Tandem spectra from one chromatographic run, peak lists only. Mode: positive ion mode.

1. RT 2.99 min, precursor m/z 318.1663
318.1643 100
307.6773 14
315.6621 10
316.1604 8
307.1779 7
189.0975 5
222.0382 5
284.0713 5
285.1692 5
229.1443 4
253.0021 4
210.1156 4
232.1289 4
272.1016 4
303.1479 4
188.9552 4
181.0533 4
302.1612 4
238.0944 4
315.1527 4
178.1128 4
263.1425 4

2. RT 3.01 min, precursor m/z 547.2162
547.2137 100
267.1531 26
416.6740 13
367.0455 12
346.1644 12
181.0517 11
387.1200 11
414.1510 10
288.1377 10
248.0784 10
271.0973 10
331.0993 10
343.1054 10
137.0574 10
412.6539 10
545.1496 10
207.0662 9
418.2068 9
209.1159 9
221.1525 9
285.1339 9
488.2775 9

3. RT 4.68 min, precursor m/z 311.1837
311.1801 100
309.1721 33
148.0690 23
236.1150 21
221.0300 17
230.8362 16
219.0946 15
95.0858 15
235.0520 15
130.9985 13
177.0866 13
222.0650 13
309.1981 13
165.0884 12
273.0974 12
193.1584 12
272.0887 12
252.1136 12
295.3336 11
269.0737 11
153.0650 11
230.9511 10

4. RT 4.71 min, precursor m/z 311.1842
311.1841 100
309.2071 25
242.1590 17
159.8881 15
155.1080 15
282.0391 15
107.0486 14
275.1968 13
309.1673 13
221.0312 13
240.0762 13
212.0095 12
271.2719 11
292.1921 11
106.0195 11
293.2215 11
216.8616 10
293.1624 9
177.0018 8
179.1369 4
147.9068 4
153.9379 3

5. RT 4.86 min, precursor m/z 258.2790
258.2754 100
168.9773 15
223.0894 14
215.1798 13
255.2191 13
177.0178 12
255.2278 10
181.0840 9
239.1679 9
77.0225 8

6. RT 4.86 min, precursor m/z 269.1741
267.1630 100
234.0403 64
129.0696 61
176.9993 59
238.0916 57
137.1018 55
238.1254 55
183.1304 51
131.0009 49
230.9754 49
159.0287 45
251.2297 41
224.1280 21
267.1968 9

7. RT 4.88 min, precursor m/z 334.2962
316.2832 100
334.2946 74
298.2701 56
332.1904 47
332.3210 44
132.1013 43
189.1278 40
331.1575 38
332.2684 37
231.0601 36
111.1182 34
167.0786 34
76.9212 32
137.0110 32
317.2853 32
332.1143 32
270.2307 31
227.1981 31
260.9264 31
315.1778 29
331.1865 29
112.1232 28

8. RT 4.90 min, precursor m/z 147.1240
129.1139 100
111.1055 73
120.1108 52
147.1260 32
97.0891 29
132.0072 25
122.9644 23
123.9639 22
110.0947 21
141.1366 20
112.9021 17
130.0617 16
121.9624 15
138.1196 13
112.0684 7
111.1454 5
95.9912 3

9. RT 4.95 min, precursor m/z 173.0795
173.0788 100
112.0284 34
154.9643 30
125.1322 23
141.0894 18
155.0981 11
155.1849 10

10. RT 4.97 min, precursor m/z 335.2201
335.2190 100
271.0492 25
333.2056 19
298.2754 19
256.2605 18
263.2364 18
239.0660 18
277.1742 18
290.1785 18
333.1654 17
185.0773 16
223.0924 16
279.2023 16
316.2831 16
167.1738 15
242.9960 15
316.2032 15
231.0964 15
151.0161 13
144.0788 13
233.1187 13
317.2019 13

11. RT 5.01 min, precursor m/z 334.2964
334.2937 100
244.9979 36
316.2837 30
317.2918 26
299.2773 18
223.2589 13
295.1183 13
318.2839 13
271.0950 12
305.1577 12
120.0840 12
237.1468 12
262.2235 12
331.1901 11
275.1568 11
300.2722 10
225.0496 10
195.9677 10
199.0582 10
332.1868 9
109.0989 9
263.2364 9

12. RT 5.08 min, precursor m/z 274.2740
256.2600 100
257.2714 69
249.1866 25
212.1052 24
239.2538 24
227.2612 23
226.2453 22
221.0283 21
254.2479 21
181.0974 21
158.9585 19
127.0765 19
205.0466 19
202.0908 16
258.2459 16
272.2956 10

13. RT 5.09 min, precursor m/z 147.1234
107.9503 100
138.1243 95
103.9586 94
120.1109 88
147.1268 86
109.0869 79
144.9778 73
123.9706 70
126.9643 70
129.1125 70
106.0236 67
105.9560 64
141.1414 61
132.0661 53
121.9685 50
137.1041 47
133.9603 44

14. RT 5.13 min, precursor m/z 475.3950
475.3949 100
240.2327 61
236.1641 47
473.7659 46
461.4882 43
387.2497 40
109.1010 38
295.1936 35
284.0583 32
473.3198 32
285.1024 31
145.0935 30
262.0335 30
416.2967 30
473.1423 30
323.2283 29
473.2462 29
225.2288 28
473.2785 28
155.1081 27
229.1583 26
188.1002 26

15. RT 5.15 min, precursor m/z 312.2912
294.2733 100
187.0591 66
228.1322 60
251.2046 56
212.0706 53
188.0348 52
264.2740 52
245.2318 51
265.2131 51
301.0802 51
113.0947 50
135.0960 49
295.2177 49
193.1227 48
193.9948 48
179.1132 47
278.2290 46
153.9331 45
251.1703 44
110.0948 43
159.0138 43
167.8591 43

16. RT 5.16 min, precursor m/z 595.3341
593.3260 100
146.0925 72
325.9417 54
593.2775 48
273.9501 47
593.1696 47
591.6898 46
587.6135 45
133.0839 45
221.1388 43
279.8213 43
262.1657 43
414.4473 42
591.6512 42
309.1973 41
388.9552 41
236.1489 41
270.2767 40
534.9634 40
580.7305 40
585.9167 40
168.1093 39

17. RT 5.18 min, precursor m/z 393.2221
149.0223 100
393.2209 72
391.2195 67
391.2507 66
267.1644 55
333.1997 53
295.0843 51
348.1932 50
133.1071 50
365.2223 50
358.2918 48
123.0462 47
323.7143 47
158.0741 46
338.6637 46
138.8598 45
206.9118 45
283.1561 45
285.2268 45
365.0550 45
187.1135 44
221.0729 43

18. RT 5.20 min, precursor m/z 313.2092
138.0867 100
313.2117 83
149.0612 70
275.1404 63
149.1009 62
161.1086 57
101.9690 54
162.1027 51
311.2192 51
234.8448 49
267.1383 49
268.7508 49
91.0543 48
183.9690 48
266.1212 48
197.1535 47
280.0976 47
193.9948 46
311.1876 46
222.0355 45
279.2289 45
109.1031 43

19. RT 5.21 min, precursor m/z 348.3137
348.3137 100
346.2911 47
159.8907 42
339.1655 42
288.1042 41
195.0328 40
318.6604 39
235.1407 38
218.1690 35
267.1513 35
289.2166 34
301.0659 34
342.1922 34
234.7746 33
346.3196 33
331.1467 32
99.0462 31
141.8967 30
220.1653 29
241.2310 29
257.9454 28
291.1557 28

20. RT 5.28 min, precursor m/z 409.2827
409.2832 100
407.2034 35
374.2722 27
323.1273 22
364.6672 22
269.0837 20
371.1717 20
167.1018 20
171.1027 19
321.2305 18
345.1991 18
407.2631 18
198.0068 17
292.2740 16
333.2905 16
355.2283 16
373.2065 16
253.1168 15
298.9736 15
340.0127 15
355.9450 15
372.1078 15

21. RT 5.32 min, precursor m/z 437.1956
437.1928 100
435.2715 10
434.2573 7
121.0499 6
335.2040 6
363.6871 6
419.3351 5
351.3043 5
427.7145 5
339.1507 4
376.9759 4
267.1512 4
169.1221 4
419.2634 4
189.8866 4
349.2818 4
365.6557 4
415.0549 4
112.8722 4
173.8048 4
207.0491 4
303.1377 4

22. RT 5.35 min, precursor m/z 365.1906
365.1923 100
241.1352 93
363.1698 86
249.1176 72
275.2229 65
331.2263 64
363.2085 62
149.1729 60
249.1459 58
250.1143 58
345.2508 57
248.2370 53
109.1010 51
225.0496 50
290.0023 49
305.9996 47
347.1615 43
257.1246 42
96.9951 40
305.1230 40
307.1774 33
337.1783 32

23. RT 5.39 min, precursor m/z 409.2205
407.2397 100
409.2150 93
207.1033 32
407.3186 32
320.2356 28
379.7004 28
371.2631 28
233.1670 27
328.1760 27
230.9418 25
267.1184 23
252.0817 23
346.1531 23
366.1921 23
370.1634 23
282.2595 22
301.7495 22
267.8605 22
313.2019 22
389.2282 22
112.0830 21
348.9579 20

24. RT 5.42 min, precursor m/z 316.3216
316.3199 100
314.3221 50
281.1844 17
281.2645 17
158.1091 17
139.0756 16
184.0715 16
271.2819 14
217.0845 14
260.9586 12
280.2574 12
161.8570 12
155.1081 12
229.0890 11
227.0783 11
270.2667 11
274.1707 11
313.3222 11
269.2600 11
297.9937 10
301.8157 10
93.0706 10

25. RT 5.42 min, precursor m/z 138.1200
136.1097 100
121.0398 54
121.0879 42

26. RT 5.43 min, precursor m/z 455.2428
455.2403 100
191.1075 12
423.3267 12
422.2546 11
441.3590 10
113.0607 10
363.2855 10
188.1140 10
434.9356 10
435.2994 10
232.7879 10
325.1519 9
368.2944 9
424.3182 9
272.2401 9
309.2006 8
283.1604 8
322.9488 8
156.1087 8
197.1286 8
227.0576 8
286.9605 8

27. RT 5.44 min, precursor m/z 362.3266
362.3237 100
344.3104 72
360.3113 60
323.1276 43
330.2170 40
333.1636 40
312.2350 40
201.1458 36
213.1124 36
180.1802 35
255.2424 35
152.0869 34
207.1812 34
346.3207 33
344.1538 32
95.0510 31
163.0824 31
219.1008 31
250.0850 31
132.0966 29
131.0853 28
109.0117 27

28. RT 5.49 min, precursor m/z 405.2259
405.2249 100
298.1517 27
239.1276 24
331.1539 24
185.1179 22
333.1741 22
395.7231 22
343.1463 22
403.2894 22
365.1651 21
289.1015 20
337.1088 20
183.9824 19
325.1982 19
123.0373 18
348.0000 18
363.1372 18
171.0948 18
257.1469 18
368.1756 18
378.1514 18
403.1768 18

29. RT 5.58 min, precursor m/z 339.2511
339.2508 100
337.1055 95
299.1644 30
291.1966 17
337.4196 17
337.2039 16
270.7414 15
154.9793 15
139.1155 15
282.1798 15
282.2834 15
235.0797 14
251.0668 14
267.9456 13
247.1959 13
201.1161 12
203.1050 12
279.1625 12
313.9179 12
282.1564 11
336.9117 11
314.1683 10

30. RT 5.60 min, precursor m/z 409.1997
409.1971 100
309.2039 25
404.1246 17
333.1997 15
376.3813 15
183.1440 14
393.7266 14
241.0766 14
317.2057 13
373.1566 13
407.2166 13
95.0529 13
371.2369 12
257.2141 12
346.7131 12
320.0546 11
331.1830 11
134.1355 11
185.1315 11
364.2646 11
242.9279 10
257.0482 10

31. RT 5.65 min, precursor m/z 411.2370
411.2329 100
409.2002 18
222.0208 18
124.0860 17
137.0996 16
299.1010 16
143.0916 15
367.1950 14
393.2750 14
376.6670 14
203.0710 13
233.1158 13
145.1031 13
335.1460 13
195.0662 13
279.8779 13
163.1153 12
409.2455 12
284.1992 12
367.1264 12
172.1038 11
327.6649 11

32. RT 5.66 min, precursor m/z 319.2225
319.2196 100
317.3249 59
258.2804 55
256.1651 40
226.0450 37
317.2138 36
255.1246 35
263.2495 35
176.1346 34
170.0942 32
217.1286 31
300.1724 30
317.2361 28
281.2377 27
302.1305 27
109.1010 26
201.1133 26
277.1711 26
240.0673 24
257.0641 24
202.1617 22
304.2130 21

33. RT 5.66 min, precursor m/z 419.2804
365.7055 100
377.6989 86
335.1533 83
417.2881 83
374.2145 78
376.2191 75
122.1054 73
373.2527 73
149.1317 70
213.1471 70
250.0798 70
249.1083 69
360.6878 69
417.2150 69
240.2338 66
415.2377 64
417.2434 64
199.0920 61
132.9947 59
357.2717 58
398.2968 56
337.1053 55

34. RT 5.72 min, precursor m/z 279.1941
235.1407 100
279.1926 93
93.0726 85
107.0817 62
142.1244 62
232.0869 55
237.9751 55
147.0055 52
203.0710 51
221.1025 51
223.2114 45
277.1346 42
277.1797 42
163.1407 29
130.9759 26

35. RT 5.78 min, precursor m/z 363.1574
363.1551 100
301.2144 54
297.1938 50
320.1613 47
283.1433 42
168.1247 40
361.3271 40
195.0217 38
322.2371 35
326.2434 35
209.1103 33
361.1430 32
320.2895 28
295.7169 27
305.2065 27
323.1702 27
219.1389 26
343.2680 26
325.1875 23
352.1741 20
108.9929 9
207.0950 5

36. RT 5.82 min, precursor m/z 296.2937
160.1321 100
296.2921 65
272.0498 35
277.2309 29
282.3105 29
219.2069 28
257.2489 28
291.0202 28
294.2472 27
266.2844 26
160.8385 26
161.1390 26
137.0927 25
179.1133 25
277.1779 25
234.0771 25
179.0654 24
282.1433 24
237.2268 24
241.1973 24
255.2297 24
133.0958 21

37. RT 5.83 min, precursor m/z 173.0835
133.0063 100
143.0751 98
126.1272 68
162.0041 58
171.1315 50
142.1482 37
171.0612 25
155.9770 23

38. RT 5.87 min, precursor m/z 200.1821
200.1824 100
186.1184 16
87.0729 14
121.0981 14
180.9663 13
138.9677 13
94.0118 13
128.1038 13
144.1051 13
155.0585 12
156.1409 11
183.9690 11
168.1402 10
141.1297 10
174.1120 9
158.9610 8

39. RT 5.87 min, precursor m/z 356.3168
338.3386 100
255.2319 81
294.2022 69
283.2855 58
247.0238 56
256.2511 55
314.1083 55
295.2229 54
313.1773 51
339.2205 51
337.2368 49
337.2733 46
263.2393 45
354.3136 45
102.9520 42
339.2535 40
321.3090 39
277.6980 38
316.1856 38
223.1638 37
336.1705 37
161.1363 34

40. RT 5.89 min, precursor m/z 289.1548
289.1543 100
287.1187 22
179.0731 20
147.1189 19
287.3109 17
158.1241 17
170.9959 17
233.0900 16
234.0860 16
257.2172 14
228.1562 14
146.1140 9
234.9942 2

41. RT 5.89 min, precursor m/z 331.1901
331.1885 100
313.1809 41
289.1502 22
159.0112 20
191.1668 20
293.2069 20
254.1052 18
200.8790 17
287.9725 17
240.2738 17
273.2258 16
253.2122 15
289.7821 15
298.2995 14
311.1806 12
108.0931 11
235.0918 11
308.1304 10
231.2871 9
287.1794 9
269.1033 8
290.1515 8

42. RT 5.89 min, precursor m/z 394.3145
394.3133 100
276.2668 69
170.2111 24
135.0936 23
355.1719 20
318.2769 19
161.1413 17
277.2708 17
377.3315 16
209.1104 16
357.1529 16
358.2201 15
212.2299 15
276.2275 14
296.3024 14
325.1373 14
329.2518 14
75.9868 14
364.0859 14
325.2126 13
375.2045 13
351.6851 13

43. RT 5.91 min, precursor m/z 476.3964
476.3946 100
428.1780 43
410.1684 33
369.1385 29
283.2618 22
384.4352 20
398.2054 20
351.1375 20
215.1361 17
351.1277 16
146.1093 15
289.1591 15
195.0857 15
473.2635 15
177.1079 15
389.1632 15
106.0462 14
260.1588 14
342.1812 14
412.1601 14
417.2664 14
414.1556 14

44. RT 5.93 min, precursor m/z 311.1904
292.2000 100
193.1213 70
109.1011 56
291.1934 47
175.1140 46
205.1608 46
121.0609 44
108.0890 44
208.0959 41
296.2924 39
295.1732 38
79.9402 36
84.1070 36
117.0655 36
185.0260 36
275.2330 36
177.1186 35
228.0602 32
249.1900 31
165.0911 31
143.0036 28
114.1320 26

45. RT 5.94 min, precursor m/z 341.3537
341.3526 100
296.2943 37
283.2574 10
314.1754 10
339.1217 9
125.0923 9
327.0699 9
282.2869 8
279.1514 8
121.0894 8
269.1687 8
118.0819 8
267.1743 8
284.7028 7
163.8049 7
298.3031 7
293.9300 7
190.0130 6
279.8014 6
223.1283 6
237.8708 6
287.1931 6

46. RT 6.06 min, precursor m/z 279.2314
123.1181 100
147.1167 63
170.8687 60
222.1337 56
191.1423 53
173.1368 52
273.1572 52
187.0974 49
277.1052 49
169.1225 48
133.0981 46
159.1169 46
109.0991 45
221.0406 42
263.1207 42
277.1792 41
201.1672 40
264.2420 29
263.1626 15
243.1827 14
248.1735 14

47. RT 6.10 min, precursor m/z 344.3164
344.3137 100
283.2593 26
180.0706 11
163.0730 10
309.2774 9
342.3506 9
284.2630 9
156.0788 9
281.9626 8
297.2042 8
97.8555 8
85.8700 7
147.1238 7
302.0095 7
285.2604 7
342.2586 7
106.0873 6
241.9890 6
323.0666 6
328.1983 6
307.2648 6
220.9575 6

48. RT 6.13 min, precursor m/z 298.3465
298.3444 100
111.0617 28
257.2538 22
259.0591 21
262.2625 19
183.0310 18
107.9649 16
172.0334 15
258.2014 13
279.1992 11
239.1155 10
283.2574 9
253.2432 5

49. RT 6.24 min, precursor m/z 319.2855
151.0971 100
317.2076 49
133.0896 48
107.0713 28
286.1550 28
319.2842 28
256.7195 27
142.1196 26
213.2196 25
230.0025 25
245.2379 25
291.1624 23
224.9898 23
113.1306 20
193.0838 20
170.2005 19
279.0426 19
271.2032 18
84.9394 16
317.1168 16
188.1329 14
133.8612 12

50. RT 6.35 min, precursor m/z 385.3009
129.0675 100
107.1373 44
130.0483 44
191.0431 44
283.1938 43
329.1979 43
147.0787 42
131.0511 40
383.2739 40
342.2108 35
239.2017 34
365.2339 34
300.0035 33
219.1391 32
293.1288 32
383.2228 32
294.1826 30
365.1426 30
256.2608 27
267.2198 26
383.4527 26
223.0599 26

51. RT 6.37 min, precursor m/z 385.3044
284.2731 100
267.2306 82
239.2447 78
130.0460 71
283.2753 68
285.1629 67
306.3236 64
344.1388 61
310.3107 59
147.0670 58
370.2751 57
130.1005 54
323.2598 54
344.2902 54
372.2768 54
367.3324 51
186.9720 50
318.7991 49
129.0652 47
344.3419 46
368.2980 46
282.2935 45

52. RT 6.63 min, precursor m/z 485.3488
485.3458 100
359.2074 97
133.0856 60
360.2080 41
291.2268 37
247.2055 31
177.1149 30
165.0882 23
335.2595 19
315.1778 17
482.8197 17
190.0951 15
246.2081 15
292.2377 15
221.1467 15
232.8028 15
358.8833 15
75.9955 14
271.1557 14
358.0013 14
139.0803 13
361.2183 13

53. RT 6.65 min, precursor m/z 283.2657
283.2620 100
229.2185 41
156.8827 38
221.1349 38
109.1012 35
267.1642 35
127.1438 33
267.2651 33
151.1555 33
240.1411 33
239.1030 30
228.2373 29
203.1531 28
137.1274 27
247.2521 23
236.1763 22
194.1638 21
195.0856 21
232.2262 19
97.0108 18
247.9598 13
187.0807 10

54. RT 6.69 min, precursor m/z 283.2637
283.2633 100
223.0924 43
209.1938 41
125.1345 39
199.2071 39
243.2319 38
149.1243 37
208.0957 33
99.0977 32
163.1458 32
219.1772 32
240.2584 29
249.9632 29
123.1146 26
232.9972 24
254.2733 11
179.1344 7

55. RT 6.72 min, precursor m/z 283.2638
283.2620 100
239.1490 23
103.0772 21
281.1842 20
251.0466 19
139.1060 17
144.0979 16
109.1009 16
182.1165 15
121.1024 14
175.1402 13

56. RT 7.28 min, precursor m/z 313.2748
311.3644 100
241.3004 82
243.0442 82
275.3342 82
123.1428 81
189.1588 81
139.1765 78
135.0723 75
221.2760 75
298.2188 71
161.1302 69
111.1466 59
257.3066 59
137.1575 56
180.2173 56
239.2851 54
311.2014 47
311.2549 47
311.3232 46
239.2917 44
90.0378 43
166.0290 43

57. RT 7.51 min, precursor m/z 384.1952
272.0598 100
248.8583 40
338.3231 37
237.1483 34
141.1700 33
304.0712 33
313.2733 31
368.7214 31
213.0356 28
322.3001 28
147.1045 28
163.0134 28
339.3341 28
228.0616 26
268.9053 26
366.2836 26
273.0756 22
345.2021 20
284.2369 18
231.8520 18
273.0526 17
368.3699 16

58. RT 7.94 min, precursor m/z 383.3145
383.3126 100
381.2954 11
380.8073 2
350.2797 2
278.9864 1
180.8834 1
371.2984 1
350.0488 1
379.1973 1
158.1367 1
295.1864 1
268.2260 1
341.1624 1
179.1265 1
238.1164 1
278.8933 1
350.4138 1
377.9853 1
98.9829 1
124.0793 1
144.8348 1
288.2632 1

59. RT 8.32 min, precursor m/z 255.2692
111.1205 100
166.1336 100
183.0876 98
191.0295 86
253.1769 86
193.0234 53
117.9587 43

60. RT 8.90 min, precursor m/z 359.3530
107.0704 100
127.1482 46
342.3119 44
123.1167 42
156.9873 42
341.3066 42
97.1009 36
297.3067 34
332.9958 34
267.2633 31
253.2871 30
339.3300 27
345.8165 25
184.7763 6

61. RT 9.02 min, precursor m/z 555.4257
555.4203 100
552.3561 18
195.1414 18
525.3000 15
404.9172 14
315.0072 12
298.3547 12
553.2763 12
298.0386 12
471.3867 12
262.9816 12
494.1446 12
552.6398 12
131.8680 11
487.8123 11
319.1227 11
135.0058 10
377.9699 10
523.0174 10
553.3908 10
553.0938 10
553.4229 10

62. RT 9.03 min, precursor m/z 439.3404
439.3393 100
437.2343 18
291.1220 8
383.3124 7
282.0228 6
259.0847 6
437.4417 6
357.2944 6
263.1882 5
218.2033 5
232.9032 5
423.2488 5
391.1878 4
410.3656 4
397.9277 4
436.0942 4
437.3502 2
243.1700 2

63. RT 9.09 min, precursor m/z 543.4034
543.3998 100
270.9726 8
315.2346 4
541.4238 4
541.3115 3
135.0059 3
322.7163 3
539.5442 3
359.6721 3
291.1390 3
527.1536 3
541.3862 3
200.9525 3
531.0767 3
304.9738 2
330.9732 2
441.9695 2
540.8716 2
122.1033 2
496.3945 2
356.2157 2
399.2110 2

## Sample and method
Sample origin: Homo sapiens
Acquired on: maXis
Study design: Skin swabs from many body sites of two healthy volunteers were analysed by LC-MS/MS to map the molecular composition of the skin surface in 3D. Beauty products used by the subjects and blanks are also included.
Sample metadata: material: skin swab; extract: ethanol-water (1:1); clinical group: healthy; method: electrospray ionization (positive), C18 reverse phase, maXis Impact
Title: 3D molecular analysis of skin surface -man -Woman. MS/MS Data
